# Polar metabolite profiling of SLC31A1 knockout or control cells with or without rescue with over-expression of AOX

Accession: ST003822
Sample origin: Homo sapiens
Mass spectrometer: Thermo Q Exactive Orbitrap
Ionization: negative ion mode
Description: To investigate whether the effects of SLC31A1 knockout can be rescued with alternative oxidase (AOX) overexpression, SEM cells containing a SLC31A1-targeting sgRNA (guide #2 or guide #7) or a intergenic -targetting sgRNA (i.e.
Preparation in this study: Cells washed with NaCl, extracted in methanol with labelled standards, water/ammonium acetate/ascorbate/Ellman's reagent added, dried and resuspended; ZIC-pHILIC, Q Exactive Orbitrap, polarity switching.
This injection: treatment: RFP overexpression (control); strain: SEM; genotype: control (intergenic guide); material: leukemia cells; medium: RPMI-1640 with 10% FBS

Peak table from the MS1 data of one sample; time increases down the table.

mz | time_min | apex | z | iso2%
246.023 | 5.30 | 1.1e6 | - | -
138.942 | 5.30 | 9.5e5 | - | -
175.486 | 5.32 | 1.6e6 | - | -
305.979 | 5.32 | 1.0e6 | - | -
154.003 | 5.35 | 1.6e6 | - | -
199.023 | 5.35 | 1.2e6 | - | -
244.008 | 5.35 | 9.1e5 | - | -
416.947 | 5.35 | 6.0e5 | - | -
261.062 | 5.35 | 5.7e5 | - | -
150.002 | 5.37 | 1.5e6 | - | -
108.003 | 5.37 | 1.1e6 | - | -
338.958 | 5.37 | 9.9e5 | - | -
812.925 | 5.37 | 9.0e5 | - | -
155.967 | 5.37 | 6.8e5 | - | -
395.187 | 5.39 | 1.0e6 | - | -
122.025 | 5.40 | 1.1e6 | - | -
258.018 | 5.42 | 1.3e6 | - | -
179.996 | 5.42 | 1.1e6 | - | -
292.965 | 5.44 | 9.5e5 | - | -
759.975 | 5.45 | 1.2e6 | - | -
194.011 | 5.45 | 9.4e5 | - | -
154.048 | 5.45 | 7.5e5 | - | -
176.984 | 5.45 | 7.3e5 | - | -
101.024 | 5.47 | 9.3e5 | - | -
189.979 | 5.47 | 6.1e5 | - | -
94.996 | 5.50 | 1.4e6 | - | -
138.991 | 5.50 | 1.1e6 | - | -
246.023 | 5.50 | 9.0e5 | - | -
156.996 | 5.50 | 9.0e5 | - | -
197.481 | 5.50 | 7.1e5 | - | -
138.968 | 5.50 | 6.6e5 | - | -
138.943 | 5.50 | 6.1e5 | - | -
395.051 | 5.52 | 1.1e6 | - | -
394.744 | 5.52 | 7.5e5 | - | -
123.994 | 5.52 | 1.6e6 | - | -
222.982 | 5.52 | 1.3e6 | - | -
175.982 | 5.52 | 1.2e6 | - | -
121.029 | 5.52 | 1.0e6 | - | -
123.009 | 5.52 | 7.7e5 | - | -
215.988 | 5.52 | 7.3e5 | - | -
185.965 | 5.52 | 6.8e5 | - | -
154.003 | 5.55 | 1.4e6 | - | -
135.030 | 5.55 | 6.3e5 | - | -
229.999 | 5.57 | 7.8e5 | - | -
258.085 | 5.59 | 7.9e5 | - | -
197.977 | 5.60 | 1.0e6 | - | -
307.127 | 5.60 | 5.2e5 | - | -
255.233 | 5.62 | 1.2e6 | - | -
217.021 | 5.62 | 9.5e5 | - | -
179.996 | 5.62 | 7.8e5 | - | -
594.979 | 5.62 | 7.5e5 | - | -
88.107 | 5.62 | 5.6e5 | - | -
812.925 | 5.65 | 9.2e5 | - | -
262.983 | 5.65 | 8.2e5 | - | -
176.984 | 5.65 | 7.5e5 | - | -
87.009 | 5.65 | 6.5e5 | - | -
153.946 | 5.65 | 5.7e5 | - | -
140.991 | 5.65 | 4.1e5 | - | -
228.997 | 5.65 | 4.1e5 | - | -
395.036 | 5.66 | 1.6e6 | - | -
586.993 | 5.66 | 1.4e6 | - | -
153.988 | 5.67 | 9.0e5 | - | -
169.996 | 5.67 | 6.3e5 | - | -
141.019 | 5.69 | 1.7e6 | - | -
149.998 | 5.69 | 1.2e6 | - | -
257.866 | 5.69 | 1.1e6 | - | -
94.996 | 5.69 | 1.1e6 | - | -
257.875 | 5.72 | 9.6e5 | - | -
618.958 | 5.72 | 7.6e5 | - | -
198.986 | 5.72 | 5.3e5 | - | -
76.748 | 5.72 | 4.8e5 | - | -
394.881 | 5.74 | 9.7e5 | - | -
257.938 | 5.74 | 6.9e5 | - | -
145.014 | 5.74 | 1.3e6 | - | -
123.986 | 5.74 | 9.9e5 | - | -
121.030 | 5.74 | 6.8e5 | - | -
127.004 | 5.74 | 6.5e5 | - | -
71.014 | 5.74 | 6.2e5 | - | -
234.970 | 5.74 | 5.4e5 | - | -
235.978 | 5.74 | 4.5e5 | - | -
394.766 | 5.76 | 9.4e5 | - | -
258.095 | 5.77 | 1.5e6 | - | -
229.999 | 5.77 | 7.8e5 | - | -
128.035 | 5.77 | 7.1e5 | - | -
156.996 | 5.77 | 5.9e5 | - | -
274.000 | 5.77 | 5.3e5 | - | -
306.843 | 5.77 | 4.5e5 | - | -
102.020 | 5.79 | 1.2e6 | - | -
85.030 | 5.79 | 1.2e6 | - | -
138.943 | 5.79 | 4.5e5 | - | -
168.046 | 5.82 | 5.0e5 | - | -
258.018 | 5.84 | 9.1e5 | - | -
201.002 | 5.84 | 5.9e5 | - | -
395.182 | 5.87 | 1.3e6 | - | -
307.004 | 5.87 | 1.1e6 | - | -
83.014 | 5.87 | 6.6e5 | - | -
169.996 | 5.87 | 5.9e5 | - | -
156.996 | 5.87 | 5.5e5 | - | -
169.995 | 5.87 | 5.3e5 | - | -
335.017 | 5.87 | 4.7e5 | - | -
305.979 | 5.87 | 4.5e5 | - | -
87.997 | 5.89 | 1.1e6 | - | -
111.994 | 5.89 | 6.2e5 | - | -
352.981 | 5.89 | 5.4e5 | - | -
587.995 | 5.89 | 4.5e5 | - | -
145.014 | 5.92 | 1.6e6 | - | -
306.967 | 5.92 | 1.3e6 | - | -
205.974 | 5.92 | 6.5e5 | - | -
395.036 | 5.94 | 1.7e6 | - | -
258.018 | 5.94 | 7.9e5 | - | -
229.959 | 5.94 | 1.5e6 | - | -
812.925 | 5.94 | 1.1e6 | - | -
197.481 | 5.94 | 6.9e5 | - | -
154.048 | 5.94 | 5.0e5 | - | -
78.906 | 5.94 | 4.2e5 | - | -
618.959 | 5.94 | 3.5e5 | - | -
229.963 | 5.96 | 3.6e5 | - | -
395.186 | 5.97 | 1.0e6 | - | -
154.015 | 5.97 | 6.8e5 | - | -
353.975 | 5.97 | 5.7e5 | - | -
257.945 | 5.99 | 1.1e6 | - | -
306.957 | 5.99 | 8.5e5 | - | -
306.843 | 5.99 | 3.4e5 | - | -
94.996 | 5.99 | 9.4e5 | - | -
258.090 | 6.02 | 1.6e6 | - | -
214.987 | 6.02 | 9.6e5 | - | -
189.992 | 6.02 | 8.7e5 | - | -
167.988 | 6.02 | 4.5e5 | - | -
277.009 | 6.02 | 4.1e5 | - | -
307.128 | 6.02 | 3.5e5 | - | -
241.974 | 6.02 | 3.0e5 | - | -
395.169 | 6.04 | 1.3e6 | - | -
257.868 | 6.04 | 1.2e6 | - | -
106.996 | 6.04 | 1.1e6 | - | -
149.998 | 6.06 | 6.3e5 | - | -
234.970 | 6.06 | 3.7e5 | - | -
391.034 | 6.08 | 1.0e6 | - | -
395.051 | 6.08 | 1.0e6 | - | -
380.987 | 6.08 | 9.9e5 | - | -
409.045 | 6.08 | 9.6e5 | - | -
458.909 | 6.08 | 8.7e5 | - | -
88.107 | 6.09 | 4.7e5 | - | -
205.974 | 6.11 | 5.1e5 | - | -
185.965 | 6.11 | 4.5e5 | - | -
395.197 | 6.11 | 2.6e5 | - | -
395.942 | 6.14 | 8.6e5 | - | -
122.025 | 6.14 | 6.2e5 | - | -
71.014 | 6.14 | 4.1e5 | - | -
124.987 | 6.14 | 4.0e5 | - | -
618.959 | 6.14 | 3.9e5 | - | -
157.124 | 6.14 | 3.5e5 | - | -
795.939 | 6.16 | 5.7e5 | - | -
186.957 | 6.16 | 4.7e5 | - | -
153.946 | 6.16 | 3.8e5 | - | -
310.978 | 6.16 | 3.8e5 | - | -
364.992 | 6.18 | 1.7e6 | - | -
395.051 | 6.18 | 1.2e6 | - | -
395.927 | 6.18 | 8.7e5 | - | -
335.017 | 6.18 | 5.3e5 | - | -
258.026 | 6.18 | 5.2e5 | - | -
351.012 | 6.18 | 4.7e5 | - | -
274.000 | 6.18 | 4.3e5 | - | -
306.844 | 6.18 | 3.4e5 | - | -
416.947 | 6.19 | 7.6e5 | - | -
228.951 | 6.19 | 6.2e5 | - | -
179.996 | 6.19 | 5.5e5 | - | -
184.023 | 6.19 | 4.0e5 | - | -
399.965 | 6.21 | 3.8e5 | - | -
395.000 | 6.24 | 1.6e6 | - | -
154.996 | 6.24 | 1.1e6 | - | -
338.958 | 6.24 | 1.1e6 | - | -
87.996 | 6.24 | 8.9e5 | - | -
174.002 | 6.24 | 5.2e5 | - | -
286.921 | 6.24 | 3.4e5 | - | -
76.748 | 6.24 | 2.8e5 | - | -
88.004 | 6.24 | 2.1e5 | - | -
154.058 | 6.26 | 3.6e5 | - | -
323.062 | 6.26 | 2.8e5 | - | -
164.018 | 6.29 | 7.5e5 | - | -
135.030 | 6.29 | 4.9e5 | - | -
123.009 | 6.29 | 3.9e5 | - | -
379.979 | 6.29 | 3.7e5 | - | -
394.883 | 6.31 | 8.9e5 | - | -
399.959 | 6.31 | 2.3e5 | - | -
201.021 | 6.31 | 5.9e5 | - | -
102.020 | 6.31 | 4.2e5 | - | -
215.988 | 6.31 | 3.7e5 | - | -
111.994 | 6.34 | 5.0e5 | - | -
261.974 | 6.34 | 4.9e5 | - | -
229.999 | 6.34 | 2.8e5 | - | -
395.182 | 6.36 | 1.2e6 | - | -
368.011 | 6.36 | 2.9e5 | - | -
87.996 | 6.36 | 7.6e5 | - | -
230.995 | 6.36 | 4.1e5 | - | -
234.986 | 6.36 | 3.4e5 | - | -
105.019 | 6.36 | 3.1e5 | - | -
307.004 | 6.39 | 9.8e5 | - | -
123.986 | 6.39 | 6.4e5 | - | -
258.019 | 6.41 | 4.4e5 | - | -
107.991 | 6.41 | 1.4e6 | - | -
395.168 | 6.41 | 1.2e6 | - | -
306.967 | 6.41 | 1.1e6 | - | -
94.996 | 6.41 | 9.0e5 | - | -
258.088 | 6.41 | 7.3e5 | - | -
198.002 | 6.41 | 6.8e5 | - | -
202.987 | 6.41 | 4.7e5 | - | -
153.946 | 6.41 | 4.0e5 | - | -
395.066 | 6.43 | 5.8e5 | - | -
394.740 | 6.43 | 5.1e5 | - | -
106.996 | 6.44 | 1.2e6 | - | -
139.985 | 6.44 | 7.4e5 | - | -
184.023 | 6.44 | 4.6e5 | - | -
167.988 | 6.46 | 5.9e5 | - | -
88.107 | 6.46 | 5.5e5 | - | -
257.960 | 6.48 | 1.5e6 | - | -
306.957 | 6.48 | 6.3e5 | - | -
124.987 | 6.49 | 8.9e5 | - | -
258.004 | 6.51 | 1.0e6 | - | -
395.050 | 6.51 | 9.2e5 | - | -
395.914 | 6.51 | 9.0e5 | - | -
307.015 | 6.51 | 5.6e5 | - | -
258.094 | 6.51 | 1.1e6 | - | -
257.868 | 6.51 | 6.0e5 | - | -
189.992 | 6.51 | 5.1e5 | - | -
156.001 | 6.51 | 4.6e5 | - | -
154.048 | 6.51 | 3.7e5 | - | -
244.007 | 6.51 | 2.8e5 | - | -
122.025 | 6.54 | 5.8e5 | - | -
234.970 | 6.54 | 4.1e5 | - | -
307.129 | 6.54 | 3.5e5 | - | -
98.994 | 6.54 | 2.8e5 | - | -
395.015 | 6.56 | 9.7e5 | - | -
257.876 | 6.56 | 4.5e5 | - | -
154.985 | 6.59 | 1.6e6 | - | -
154.996 | 6.59 | 1.2e6 | - | -
152.985 | 6.59 | 9.5e5 | - | -
108.004 | 6.59 | 6.6e5 | - | -
395.942 | 6.61 | 8.7e5 | - | -
177.979 | 6.61 | 3.7e5 | - | -
153.946 | 6.61 | 3.5e5 | - | -
813.927 | 6.64 | 5.3e5 | - | -
198.015 | 6.64 | 3.8e5 | - | -
258.088 | 6.64 | 3.0e5 | - | -
394.751 | 6.66 | 1.1e6 | - | -
395.166 | 6.66 | 8.7e5 | - | -
396.909 | 6.66 | 3.9e5 | - | -
156.001 | 6.66 | 4.7e5 | - | -
119.035 | 6.66 | 2.9e5 | - | -
283.264 | 6.66 | 2.2e5 | - | -
395.186 | 6.68 | 6.3e5 | - | -
594.978 | 6.71 | 2.3e5 | - | -
306.967 | 6.71 | 9.7e5 | - | -
335.017 | 6.71 | 2.8e5 | - | -
112.988 | 6.74 | 7.6e5 | - | -
154.003 | 6.74 | 6.6e5 | - | -
156.996 | 6.74 | 4.1e5 | - | -
365.999 | 6.74 | 1.9e5 | - | -
625.953 | 6.76 | 3.6e5 | - | -
154.048 | 6.76 | 2.8e5 | - | -
307.129 | 6.76 | 2.6e5 | - | -
379.979 | 6.76 | 2.6e5 | - | -
307.015 | 6.78 | 3.4e5 | - | -
134.007 | 6.79 | 3.3e5 | - | -
258.089 | 6.79 | 2.2e5 | - | -
395.050 | 6.81 | 6.1e5 | - | -
396.174 | 6.81 | 2.0e5 | - | -
395.000 | 6.81 | 1.4e6 | - | -
812.925 | 6.81 | 1.3e6 | - | -
307.004 | 6.81 | 6.4e5 | - | -
585.981 | 6.81 | 2.7e5 | - | -
88.107 | 6.81 | 2.7e5 | - | -
141.018 | 6.81 | 2.4e5 | - | -
154.015 | 6.84 | 6.2e5 | - | -
154.996 | 6.84 | 5.3e5 | - | -
288.918 | 6.84 | 2.1e5 | - | -
316.040 | 6.84 | 1.7e5 | - | -
759.975 | 6.86 | 6.0e5 | - | -
71.014 | 6.86 | 2.9e5 | - | -
166.015 | 6.86 | 2.5e5 | - | -
584.977 | 6.88 | 4.6e5 | - | -
395.080 | 6.88 | 1.9e5 | - | -
245.015 | 6.89 | 9.6e5 | - | -
306.967 | 6.89 | 4.0e5 | - | -
277.009 | 6.89 | 3.5e5 | - | -
378.970 | 6.89 | 2.4e5 | - | -
201.026 | 6.91 | 4.4e5 | - | -
153.947 | 6.91 | 2.0e5 | - | -
244.008 | 6.91 | 1.3e5 | - | -
247.063 | 6.94 | 1.1e6 | - | -
87.009 | 6.94 | 7.8e5 | - | -
291.053 | 6.94 | 6.6e5 | - | -
760.970 | 6.94 | 5.6e5 | - | -
217.021 | 6.94 | 4.7e5 | - | -
247.027 | 6.94 | 4.7e5 | - | -
235.046 | 6.94 | 3.3e5 | - | -
116.035 | 6.94 | 3.3e5 | - | -
289.056 | 6.94 | 3.3e5 | - | -
246.067 | 6.94 | 3.2e5 | - | -
156.996 | 6.94 | 2.2e5 | - | -
173.027 | 6.94 | 2.1e5 | - | -
291.072 | 6.94 | 1.8e5 | - | -
362.042 | 6.94 | 1.7e5 | - | -
315.072 | 6.94 | 1.3e5 | - | -
368.983 | 6.94 | 1.3e5 | - | -
335.063 | 6.96 | 1.2e6 | 1 | -
333.047 | 6.96 | 1.1e6 | - | -
363.039 | 6.96 | 5.0e5 | - | -
318.052 | 6.96 | 3.4e5 | - | -
593.959 | 6.96 | 2.5e5 | - | -
657.037 | 6.96 | 1.1e5 | - | -
556.982 | 6.96 | 1.1e5 | - | -
146.046 | 6.96 | 1.5e6 | - | -
120.999 | 6.96 | 1.2e6 | - | -
163.061 | 6.96 | 1.0e6 | - | -
121.030 | 6.96 | 1.0e6 | - | -
122.086 | 6.96 | 9.7e5 | - | -
165.997 | 6.96 | 9.5e5 | - | -
275.022 | 6.96 | 9.1e5 | - | -
112.988 | 6.96 | 7.1e5 | - | -
189.041 | 6.96 | 5.9e5 | - | -
142.015 | 6.96 | 4.9e5 | - | -
90.028 | 6.96 | 4.4e5 | - | -
126.905 | 6.96 | 3.0e5 | - | -
359.063 | 6.96 | 2.9e5 | - | -
72.993 | 6.96 | 2.9e5 | - | -
274.025 | 6.96 | 2.8e5 | - | -
108.004 | 6.96 | 2.8e5 | - | -
594.979 | 6.96 | 2.7e5 | - | -
248.974 | 6.96 | 2.3e5 | - | -
304.068 | 6.96 | 2.3e5 | - | -
103.040 | 6.96 | 2.3e5 | - | -
292.011 | 6.96 | 2.2e5 | - | -
378.989 | 6.96 | 2.1e5 | - | -
139.999 | 6.96 | 1.9e5 | - | -
291.036 | 6.96 | 1.8e5 | - | -
518.963 | 6.96 | 1.8e5 | - | -
126.020 | 6.96 | 1.6e5 | - | -
134.049 | 6.96 | 1.5e5 | - | -
313.057 | 6.96 | 1.3e5 | - | -
288.044 | 6.96 | 9.7e4 | - | -
321.002 | 6.99 | 1.4e6 | 1 | 9
116.072 | 6.99 | 1.3e6 | - | -
161.009 | 6.99 | 1.2e6 | - | -
172.026 | 6.99 | 9.2e5 | - | -
152.996 | 6.99 | 4.9e5 | - | -
174.013 | 6.99 | 4.3e5 | - | -
377.073 | 6.99 | 3.6e5 | - | -
588.992 | 6.99 | 3.5e5 | - | -
364.972 | 6.99 | 2.8e5 | - | -
291.008 | 6.99 | 2.1e5 | - | -
118.030 | 6.99 | 1.9e5 | - | -
171.988 | 6.99 | 1.6e5 | - | -
322.981 | 6.99 | 1.1e5 | - | -
343.031 | 6.99 | 8.4e4 | - | -
320.071 | 6.99 | 7.8e4 | - | -
319.048 | 7.01 | 1.3e6 | 1 | -
289.029 | 7.01 | 1.2e6 | - | -
406.994 | 7.01 | 1.2e5 | - | -
699.016 | 7.01 | 8.3e4 | - | -
390.037 | 7.01 | 9.9e5 | - | -
363.997 | 7.01 | 9.7e5 | - | -
120.038 | 7.01 | 8.7e5 | - | -
287.041 | 7.01 | 7.0e5 | - | -
113.024 | 7.01 | 4.8e5 | - | -
286.920 | 7.01 | 4.5e5 | - | -
200.057 | 7.01 | 3.9e5 | - | -
169.014 | 7.01 | 3.8e5 | - | -
417.069 | 7.01 | 3.1e5 | - | -
361.023 | 7.01 | 2.8e5 | - | -
234.034 | 7.01 | 2.4e5 | - | -
381.990 | 7.01 | 2.1e5 | - | -
405.069 | 7.01 | 2.1e5 | - | -
245.040 | 7.01 | 2.0e5 | - | -
294.994 | 7.01 | 1.8e5 | - | -
115.040 | 7.01 | 1.7e5 | - | -
256.237 | 7.01 | 1.6e5 | - | -
319.988 | 7.01 | 1.5e5 | - | -
201.982 | 7.01 | 1.5e5 | - | -
495.063 | 7.01 | 1.4e5 | - | -
465.069 | 7.01 | 1.3e5 | - | -
277.145 | 7.01 | 1.3e5 | - | -
91.250 | 7.01 | 1.1e5 | - | -
185.046 | 7.01 | 1.1e5 | - | -
319.068 | 7.03 | 5.6e5 | - | -
228.997 | 7.03 | 1.3e5 | - | -
207.051 | 7.04 | 6.8e5 | - | -
115.059 | 7.04 | 2.8e5 | - | -
315.037 | 7.04 | 2.5e5 | - | -
278.013 | 7.04 | 1.7e5 | - | -
782.950 | 7.04 | 1.5e5 | - | -
157.014 | 7.04 | 1.3e5 | - | -
329.052 | 7.04 | 1.2e5 | - | -
412.959 | 7.04 | 7.1e4 | - | -
365.030 | 7.06 | 2.5e5 | - | -
334.050 | 7.06 | 1.3e5 | - | -
608.978 | 7.06 | 1.1e5 | - | -
265.057 | 7.06 | 1.0e6 | 1 | -
112.988 | 7.06 | 7.9e5 | - | -
555.022 | 7.06 | 3.6e5 | - | -
397.042 | 7.06 | 3.1e5 | - | -
